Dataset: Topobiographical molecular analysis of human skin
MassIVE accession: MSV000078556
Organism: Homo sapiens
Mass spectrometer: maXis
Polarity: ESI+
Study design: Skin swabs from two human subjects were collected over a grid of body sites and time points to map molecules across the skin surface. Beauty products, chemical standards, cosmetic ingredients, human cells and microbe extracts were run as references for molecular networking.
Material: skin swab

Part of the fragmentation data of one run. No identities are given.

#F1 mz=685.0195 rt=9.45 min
<masses>115.1101 117.0900 157.1036 173.1527 175.1314 231.1934 232.1936 233.1732 269.7201 272.1994 289.2354 291.2214 298.7386 299.2450 327.7650 330.2403 349.2584 385.8047 671.1625 676.1697 676.8456 681.8471 682.1761 682.5154 682.8445 683.1826 683.5003 685.0166</masses>
<heights>201 136 89 496 124 201 85 146 165 98 91 104 128 128 248 96 89 112 112 122 116 94 207 132 165 104 404 1000</heights>

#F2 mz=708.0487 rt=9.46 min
<masses>107.9666 115.1095 116.1134 160.8218 269.7149 280.6876 360.2439 365.1347 366.1361 369.7893 385.7674 395.1765 429.2955 466.3200 487.3270 539.7539 613.4182 669.6439 699.0394 700.0483 703.9946 704.4986 704.9966 705.2992 706.0054 706.3984 706.4792 708.0443</masses>
<heights>84 191 103 88 103 80 88 653 183 84 88 80 137 84 84 107 103 103 137 84 191 382 271 164 141 92 515 1000</heights>

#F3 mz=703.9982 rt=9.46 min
<masses>115.0703 115.1163 117.0914 173.1535 174.1526 175.1370 231.1903 233.1716 281.1341 321.2581 324.2943 365.1349 389.2506 431.2297 495.8966 554.8890 617.8530 651.7933 670.6991 695.9984 697.1791 699.9868 700.4915 700.5902 700.8797 701.7695 702.0143 703.9962</masses>
<heights>95 84 191 149 92 137 149 107 80 103 80 695 80 88 92 88 76 95 92 80 92 149 153 80 183 88 103 1000</heights>

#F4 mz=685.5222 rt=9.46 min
<masses>115.0730 115.1108 117.0901 173.1530 175.1347 231.1943 233.1770 241.1998 269.7194 289.2379 291.2095 299.2409 301.2193 309.2224 327.7621 405.3246 425.3049 447.2931 467.3092 621.4210 677.8322 678.1583 678.4836 682.5107 682.8420 683.4941 683.8380 685.5187</masses>
<heights>114 188 200 555 94 235 100 75 141 129 104 127 98 75 169 98 80 75 75 84 100 86 78 296 153 116 167 1000</heights>

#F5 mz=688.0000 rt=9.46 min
<masses>115.1122 117.0917 173.1534 175.1311 231.1965 233.1745 243.1769 269.7212 270.2213 272.1990 289.2338 298.7390 299.2402 301.2155 302.7077 327.7612 328.2616 330.2417 347.2831 394.8129 532.8843 546.3747 685.0193 685.5164 685.8241 686.0185 686.1562 687.9957</masses>
<heights>222 237 812 192 417 161 112 325 125 125 219 298 140 167 152 134 143 112 140 112 115 112 763 1000 182 517 112 492</heights>

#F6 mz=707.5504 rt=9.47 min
<masses>115.1125 116.1156 131.1066 173.1547 232.2011 323.2961 337.1035 342.2775 349.2684 353.8499 365.1330 366.1380 490.2325 539.7401 580.8889 612.9062 664.4474 667.1254 699.0413 699.5408 703.9930 704.5012 704.9940 705.4506 705.5026 705.7954 707.5471</masses>
<heights>123 63 85 93 74 60 93 60 77 63 700 202 60 96 68 71 90 79 85 77 243 454 352 60 120 68 1000</heights>

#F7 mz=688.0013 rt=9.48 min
<masses>115.1122 117.0912 173.1537 174.1552 175.1328 231.1944 233.1756 269.7198 270.2180 272.1910 289.2361 291.2131 298.7415 299.2436 301.2143 307.7442 327.7608 331.2206 347.2835 356.7779 359.2611 414.8284 543.3816 685.0179 685.5222 686.0155 686.1478 687.9947</masses>
<heights>384 317 868 125 177 372 322 319 157 145 282 142 239 107 122 115 212 127 127 100 100 100 162 1000 741 514 150 247</heights>

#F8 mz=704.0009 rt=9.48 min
<masses>115.1116 173.1518 199.1330 216.1586 334.3531 338.2287 365.1331 366.1410 369.7838 417.9891 460.7981 529.0681 554.3739 573.4330 695.4790 696.4916 699.9916 700.4935 700.6008 700.9916 701.3978 701.5029 701.8696 703.9969</masses>
<heights>122 180 122 116 134 122 1000 238 122 139 122 145 139 122 128 157 297 204 128 180 128 157 128 936</heights>

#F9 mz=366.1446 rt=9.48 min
<masses>107.9663 161.1195 243.1023 257.0003 323.0459 352.6914 363.2539</masses>
<heights>869 1000 956 869 956 913 1000</heights>

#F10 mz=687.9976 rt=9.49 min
<masses>115.1127 117.0901 159.1408 173.1524 175.1321 231.1941 232.1982 233.1747 243.1746 269.7196 270.2180 272.1944 289.2355 291.2141 298.7382 299.2390 301.2130 327.7586 330.2370 356.7766 385.8029 414.8207 685.0192 685.1483 685.5167 685.8153 686.0209 687.9985</masses>
<heights>188 151 69 589 82 308 62 177 113 185 75 98 86 59 229 73 61 88 93 89 59 76 1000 95 916 84 281 291</heights>

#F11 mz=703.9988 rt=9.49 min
<masses>117.0901 173.1518 232.1949 233.1756 280.1812 282.8231 301.9089 344.7386 365.1341 366.1393 371.2930 513.1197 583.3828 612.9400 670.9868 698.9835 699.8004 699.9849 700.4925 700.7422 700.9915 703.9954</masses>
<heights>73 89 39 42 78 39 41 48 338 94 41 57 41 41 39 48 44 228 170 41 78 1000</heights>

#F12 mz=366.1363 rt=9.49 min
<masses>141.1159 237.0858 243.0977 244.1046 366.1399</masses>
<heights>91 76 106 72 1000</heights>

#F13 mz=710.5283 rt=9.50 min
<masses>115.1092 186.1160 251.1784 323.3001 327.7510 328.2479 337.1177 347.2682 365.1361 366.1393 367.1524 391.0803 524.2994 569.4117 581.4827 664.4109 706.9757 707.4807 707.5458 707.8441 707.8917 707.9777 708.0462 708.3958 708.5505 708.7595 708.9848 710.5201</masses>
<heights>133 46 44 46 51 51 65 46 263 174 83 44 44 48 55 48 81 162 947 57 51 61 1000 73 384 59 44 325</heights>

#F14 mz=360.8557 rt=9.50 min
<masses>105.0329 107.9667 145.9631 163.0748 164.0805 192.9471 221.1178 222.1093 226.9460 275.8716 277.9252 295.1841 343.1585 344.1783</masses>
<heights>413 118 82 1000 246 69 69 75 69 85 59 69 118 62</heights>

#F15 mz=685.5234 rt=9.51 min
<masses>115.1110 117.0914 159.1352 173.1532 175.1322 231.1952 233.1749 243.1766 269.7199 270.2172 272.1978 289.2370 298.7393 299.2474 327.7576 330.2388 347.2807 356.7834 371.2313 385.8017 405.3188 676.8306 678.1577 682.5132 682.8513 683.4956 683.8323 685.5196</masses>
<heights>342 123 91 672 67 265 96 78 218 79 86 128 249 69 124 122 85 90 59 67 61 72 64 94 66 130 183 1000</heights>

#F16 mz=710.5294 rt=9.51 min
<masses>113.0574 115.1130 117.0915 123.9386 129.9867 173.1505 244.1079 313.1917 323.3010 365.1354 366.1412 583.9550 607.4009 643.2635 685.0480 697.4784 699.5316 706.4778 706.9867 707.2367 707.4760 707.5454 707.9779 708.0468 708.1738 708.4778 708.5525 710.5267</masses>
<heights>51 86 71 51 51 79 49 46 66 298 97 55 49 51 49 62 84 152 190 49 172 1000 139 850 60 84 772 408</heights>

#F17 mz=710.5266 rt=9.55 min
<masses>117.0925 173.1538 190.9122 231.1819 337.1142 355.2723 359.1954 365.1372 366.1367 368.2652 389.2504 409.8586 460.0598 551.3184 605.7700 685.0118 688.6741 699.0146 699.5312 706.4721 706.9728 707.4741 707.5454 707.9753 708.0496 708.5501 708.7317 710.5237</masses>
<heights>176 106 55 75 70 58 60 457 203 58 85 65 65 75 73 58 60 58 63 63 111 161 945 78 1000 410 88 515</heights>

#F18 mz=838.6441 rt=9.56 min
<masses>108.0881 117.0905 173.1509 174.1538 175.1378 291.2135 316.1961 339.1576 348.2765 365.1317 371.2410 371.2890 405.3385 433.8257 493.8922 543.3620 679.4332 698.5184 698.9775 706.4902 713.8442 791.6251 794.9850 796.3029 830.9171 832.6114 833.7449 838.6375</masses>
<heights>171 276 407 163 163 130 211 211 163 146 154 163 171 195 163 171 171 146 260 163 163 163 163 179 154 187 154 1000</heights>

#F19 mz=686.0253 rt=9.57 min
<masses>115.1119 116.1141 117.0926 173.1532 174.1570 175.1325 215.1452 231.1938 233.1735 269.7171 270.2221 289.2377 299.2454 301.2164 327.7612 328.2632 356.7824 447.2966 564.3688 622.4187 678.1473 680.4610 682.4980 683.4969 683.8374 684.1645 684.4990 686.0186</masses>
<heights>548 328 495 1000 269 414 242 360 323 269 226 312 226 333 834 226 392 333 253 247 409 237 365 500 742 801 457 806</heights>

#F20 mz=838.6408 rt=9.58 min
<masses>103.0732 115.1105 117.0880 118.0949 173.1543 174.1467 175.1310 186.1296 231.2009 233.1730 233.2899 282.1750 284.7189 289.2185 291.2185 298.7392 339.0993 445.3014 501.3525 576.3834 669.8339 752.6635 758.5441 820.4175 824.2318 836.2416 836.5955 838.6380</masses>
<heights>97 171 97 101 83 101 149 97 154 180 83 88 92 92 83 110 97 92 92 92 105 83 88 88 83 118 88 1000</heights>

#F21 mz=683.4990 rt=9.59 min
<masses>115.1100 117.0893 173.1522 175.1327 231.1944 232.1982 233.1727 241.2044 291.2126 298.7405 309.2212 331.2143 349.2596 357.7837 366.1430 367.1266 425.3047 447.2883 505.3311 564.3766 676.1710 676.8369 678.4926 679.4667 680.1336 681.5120 681.8488 683.4988</masses>
<heights>374 403 784 324 425 252 503 309 388 353 317 245 295 295 475 281 252 237 324 245 468 288 273 425 237 360 662 1000</heights>

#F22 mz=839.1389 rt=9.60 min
<masses>107.9664 115.1125 156.1118 173.1521 175.1328 185.1384 214.1582 218.9211 228.0602 231.1932 233.1773 234.9877 243.9341 269.7298 272.1957 284.8165 291.2079 332.1067 373.2614 423.3352 424.3217 425.2600 671.7166 830.6781 834.5677 835.6102 837.6278 839.1368</masses>
<heights>56 215 49 274 125 59 54 54 59 159 83 49 46 46 54 54 86 51 49 49 49 73 51 54 49 83 71 1000</heights>

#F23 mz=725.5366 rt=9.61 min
<masses>117.0922 173.1532 231.1918 232.1993 234.1747 250.9142 269.7183 291.2171 308.2538 317.8925 323.2319 327.7659 338.1082 346.3024 365.1326 467.8070 487.3141 525.3660 532.3523 552.8539 714.5510 717.5263 719.8608 722.5521 723.0536 723.5547 723.8231 725.5323</masses>
<heights>86 57 95 74 55 97 50 52 52 57 50 50 57 62 55 57 62 57 57 55 100 62 55 687 1000 299 57 392</heights>

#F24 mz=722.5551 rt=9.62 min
<masses>97.0657 117.0904 173.1546 220.1583 233.1735 256.9145 264.8622 297.2809 305.2210 331.2269 359.2787 359.7575 368.2389 388.7803 412.2776 515.6095 555.7280 631.6035 641.4247 641.9989 694.3372 711.1657 714.0407 715.0342 719.5331 720.2824 722.5517</masses>
<heights>31 88 102 32 33 33 42 50 31 32 36 38 33 31 32 32 46 38 31 36 31 32 46 67 40 31 1000</heights>

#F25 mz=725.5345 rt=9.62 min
<masses>107.9680 117.0895 118.0950 139.1533 159.1371 166.1680 173.1540 175.1309 191.1515 214.1611 231.1898 233.1718 301.2120 337.1073 445.3188 472.8561 541.4138 624.1406 715.0415 721.7841 721.9729 722.0259 722.5532 723.0557 723.1456 723.5550 723.8796 725.5335</masses>
<heights>60 160 109 55 102 55 121 81 55 62 57 69 67 76 57 57 57 57 83 60 64 64 1000 738 93 738 64 800</heights>

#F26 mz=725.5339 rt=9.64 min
<masses>115.1114 117.0911 173.1521 175.1325 231.1943 233.1703 289.2296 313.2001 356.8051 369.2656 385.2479 407.3066 698.4653 705.5223 706.5436 714.0361 714.5408 715.0450 718.8148 721.8577 722.0349 722.3441 722.5490 722.8187 723.0535 723.5551 725.5310</masses>
<heights>133 64 110 49 96 70 46 35 36 39 32 33 32 32 34 57 61 53 34 30 54 68 884 42 1000 542 531</heights>

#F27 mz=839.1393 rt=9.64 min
<masses>107.9704 115.1093 116.1155 117.0927 139.0757 173.1533 175.1289 186.1242 191.1347 214.1539 231.1600 231.1936 232.1985 233.1701 346.9905 350.2647 357.2837 365.1343 407.3047 427.2955 429.2915 540.4327 743.0508 791.0441 830.6217 832.8732 836.9463 839.1360</masses>
<heights>58 151 50 139 58 86 93 67 58 53 50 158 53 120 58 53 55 84 55 84 58 55 55 53 58 53 53 1000</heights>

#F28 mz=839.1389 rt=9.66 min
<masses>115.1112 116.1146 117.0915 138.0996 173.1520 174.1543 175.1354 231.1921 233.1726 298.7340 311.2133 330.2281 337.0979 349.2615 366.2910 369.2643 371.2084 387.2872 407.2982 440.3682 473.1317 563.3690 619.4245 743.7982 779.7382 799.3016 835.6288 839.1334</masses>
<heights>216 56 86 52 354 47 97 194 54 54 112 47 71 50 52 52 54 52 80 50 47 45 45 47 65 54 52 1000</heights>

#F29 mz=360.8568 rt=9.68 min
<masses>105.0329 107.9668 123.9407 163.0755 164.0782 190.9024 192.9424 208.9126 226.9490 277.2240 284.0651 298.0832 343.1534 344.1598 359.1163</masses>
<heights>196 87 50 1000 228 50 50 50 45 56 58 56 82 95 56</heights>

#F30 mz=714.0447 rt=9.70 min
<masses>115.1116 117.0908 157.1194 173.1523 175.1310 185.1274 231.1940 233.1750 269.7198 270.0480 270.7313 272.2027 289.2383 291.2135 298.7416 301.7191 327.7619 330.2410 347.2798 356.7839 371.2386 385.8010 394.8128 417.3080 429.2764 502.8719 711.8961 714.0371</masses>
<heights>160 184 208 792 120 112 504 280 352 112 112 104 128 168 192 104 112 152 124 308 116 148 140 124 212 108 116 1000</heights>

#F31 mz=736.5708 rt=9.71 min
<masses>115.1097 117.0913 173.1308 173.1559 174.1552 201.1073 233.1715 280.1880 399.2973 402.9407 413.2748 445.3140 567.8710 621.4060 635.4058 725.0436 725.5041 732.8701 733.0139 733.2288 733.5225 733.8069 734.0156 734.1408 734.5149 735.0291 735.0473 736.5648</masses>
<heights>89 117 67 92 94 64 69 58 58 58 58 58 58 89 58 67 81 61 153 72 408 61 264 83 156 83 58 1000</heights>

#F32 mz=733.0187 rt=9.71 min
<masses>115.1100 115.1449 134.1172 173.1570 184.8948 231.1931 243.9431 266.1512 291.2187 370.2595 393.8572 443.2815 455.3129 459.3692 488.3719 612.9255 724.5673 728.0551 728.1976 728.7369 729.0165 729.5099 729.9978 730.5349 730.5498 730.9113 731.2534 733.0153</masses>
<heights>333 159 167 273 197 182 212 174 174 167 151 159 167 159 151 151 167 220 212 159 1000 560 159 258 227 318 174 916</heights>

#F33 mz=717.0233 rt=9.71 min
<masses>115.0735 115.1113 117.0908 159.1383 173.1532 175.1348 231.1954 233.1748 234.1752 241.1996 243.1734 269.7196 270.2221 272.1974 289.2346 291.2147 298.7388 299.2450 307.2420 327.7610 385.7999 482.3778 539.4257 569.9244 714.0370 714.5379 715.0451 717.0127</masses>
<heights>109 331 334 179 715 305 431 308 152 123 123 390 284 197 135 155 185 147 106 179 173 109 109 129 1000 871 399 428</heights>

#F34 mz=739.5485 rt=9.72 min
<masses>115.1157 116.1134 117.0923 159.1394 173.1530 175.1320 247.0489 293.8897 346.7869 380.2304 406.8213 573.7421 611.9218 619.4697 714.5366 728.0394 729.0482 735.4863 735.9960 736.4934 736.5667 737.0012 737.0688 737.5038 737.5673 737.9490 737.9976 739.5446</masses>
<heights>101 80 91 72 145 72 72 72 80 76 83 72 87 94 123 80 72 83 141 188 1000 105 793 235 330 76 80 533</heights>

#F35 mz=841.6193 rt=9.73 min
<masses>115.1120 117.0929 157.1225 159.1398 173.1532 174.1570 175.1346 185.1301 189.1499 231.1941 233.1746 289.2373 369.2619 387.2681 474.8420 549.4086 603.4172 661.4830 727.5117 783.7302 830.1181 830.6293 838.6356 839.1349 839.3943 839.6378 841.6140</masses>
<heights>111 63 28 25 154 39 61 25 24 71 97 33 29 31 23 23 37 23 28 23 23 34 599 1000 37 461 743</heights>

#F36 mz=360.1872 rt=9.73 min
<masses>105.0334 106.0413 107.9673 158.0153 158.9614 163.0755 164.0786 169.1126 215.9598 226.9520 277.9063 294.8824 312.2492</masses>
<heights>126 69 103 75 57 1000 152 63 57 54 54 69 75</heights>

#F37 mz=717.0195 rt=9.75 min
<masses>115.1111 117.0908 173.1530 174.1570 175.1308 214.1543 231.1949 233.1747 269.7197 272.1950 272.6956 289.2353 291.2151 298.7383 299.2388 301.2169 301.7197 327.7621 349.2554 357.2795 385.7988 386.3056 407.3026 447.2960 714.0378 714.5370 715.0387 717.0193</masses>
<heights>393 234 758 95 185 91 378 229 225 221 83 183 89 125 76 187 106 183 81 119 176 79 78 83 881 1000 352 435</heights>

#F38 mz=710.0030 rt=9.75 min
<masses>115.1101 117.0896 157.1207 159.1392 173.1533 174.1538 221.0171 231.1960 232.2007 233.1727 234.1863 269.7184 289.2382 291.2145 298.7345 327.7649 356.7822 365.1348 366.1395 385.7986 411.8690 443.8566 501.8907 523.8712 707.1613 707.5253 708.0275 709.9978</masses>
<heights>312 312 261 174 725 232 203 471 254 196 188 435 254 304 391 312 203 1000 246 181 196 261 290 217 413 753 587 775</heights>

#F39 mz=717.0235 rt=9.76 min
<masses>115.1102 117.0893 173.1536 174.1557 175.1323 203.1672 231.1955 233.1726 243.1731 270.2192 272.1916 289.2364 298.7393 299.2421 301.2240 327.7607 330.2395 357.2824 359.2574 369.2581 394.8090 407.2970 415.3232 482.8824 714.0396 714.5404 715.0430 717.0154</masses>
<heights>325 122 631 88 115 87 360 166 115 74 115 101 104 81 74 180 106 94 78 67 71 76 71 72 1000 509 353 307</heights>

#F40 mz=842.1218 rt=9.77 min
<masses>102.1027 115.1120 116.1156 117.0927 159.1385 173.1527 231.1936 233.1748 251.2007 261.1959 277.9231 289.2352 309.2249 427.3015 429.2826 516.0472 613.4625 719.9085 727.5079 830.6266 838.6336 838.8601 839.0131 839.1361 839.6353 839.9832 840.1405 842.1182</masses>
<heights>41 168 43 54 38 268 106 54 32 37 34 78 52 47 37 34 34 34 63 50 566 46 35 1000 543 41 355 437</heights>

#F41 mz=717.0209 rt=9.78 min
<masses>115.0769 115.1132 116.1179 117.0900 173.1531 174.1582 175.1364 231.1939 233.1748 241.2028 243.1779 269.7198 270.2171 290.2310 298.7388 309.2326 327.7592 347.2759 349.2690 356.7847 357.2883 385.8056 510.8941 713.8849 714.0375 714.5440 715.0451 717.0144</masses>
<heights>160 918 218 366 568 156 303 136 296 121 113 156 144 144 214 117 144 152 148 187 113 144 140 156 1000 961 506 303</heights>

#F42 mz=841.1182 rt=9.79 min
<masses>115.1123 117.0894 118.0908 173.1528 222.1217 231.1954 233.1767 258.9934 269.7121 289.2338 290.2411 311.2178 328.8145 337.1040 349.2578 415.8220 521.2369 623.4311 726.4860 832.5653 836.6088 836.9366 838.6368 838.9604 839.0504 839.1415 839.3164 841.1168</masses>
<heights>107 49 27 204 29 103 82 28 30 35 43 29 37 40 62 28 35 28 29 28 29 28 1000 29 34 871 33 572</heights>

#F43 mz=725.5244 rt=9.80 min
<masses>115.1117 117.0921 173.1538 175.1326 185.1336 214.1549 231.1960 233.1739 234.1753 241.2023 243.1760 269.7188 270.2213 272.1959 272.7022 289.2372 298.7398 301.2168 327.7605 328.2607 347.2807 463.3603 714.0384 714.5402 722.5536 723.0541 723.5544 725.5312</masses>
<heights>330 170 697 187 89 403 324 247 105 95 278 320 103 150 77 242 208 167 117 81 135 76 83 151 384 491 270 1000</heights>

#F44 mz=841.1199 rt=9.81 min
<masses>115.1110 117.0898 173.1529 175.1391 226.9538 231.1905 233.1794 270.7215 289.2389 291.8959 333.8806 334.8622 369.2636 427.2958 486.3312 486.3619 524.8099 618.3028 626.7855 668.5588 679.5068 751.3173 833.5969 838.1188 838.6383 838.8403 839.1416 841.1135</masses>
<heights>125 59 202 43 34 99 43 34 80 38 34 34 39 38 43 38 36 39 36 36 39 43 53 36 668 36 1000 604</heights>

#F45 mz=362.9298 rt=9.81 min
<masses>105.0312 107.9643 158.9613 163.0757 164.0767 226.9505 243.1000 299.1484 325.1649</masses>
<heights>625 656 1000 578 281 500 250 312 344</heights>

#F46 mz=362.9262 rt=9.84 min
<masses>105.0315 106.0345 107.9659 129.9868 139.9166 141.9108 158.9642 163.0767 164.0789 165.0823 170.9561 184.8869 226.9501 243.1015 245.1405 250.8859 322.9390 361.1493</masses>
<heights>260 260 106 218 148 134 317 1000 197 141 134 141 465 148 134 141 141 120</heights>

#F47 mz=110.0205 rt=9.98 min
<masses>90.0088 91.0997 98.9596 99.0130 100.0129 101.0076 110.0211</masses>
<heights>542 347 611 1000 625 375 375</heights>
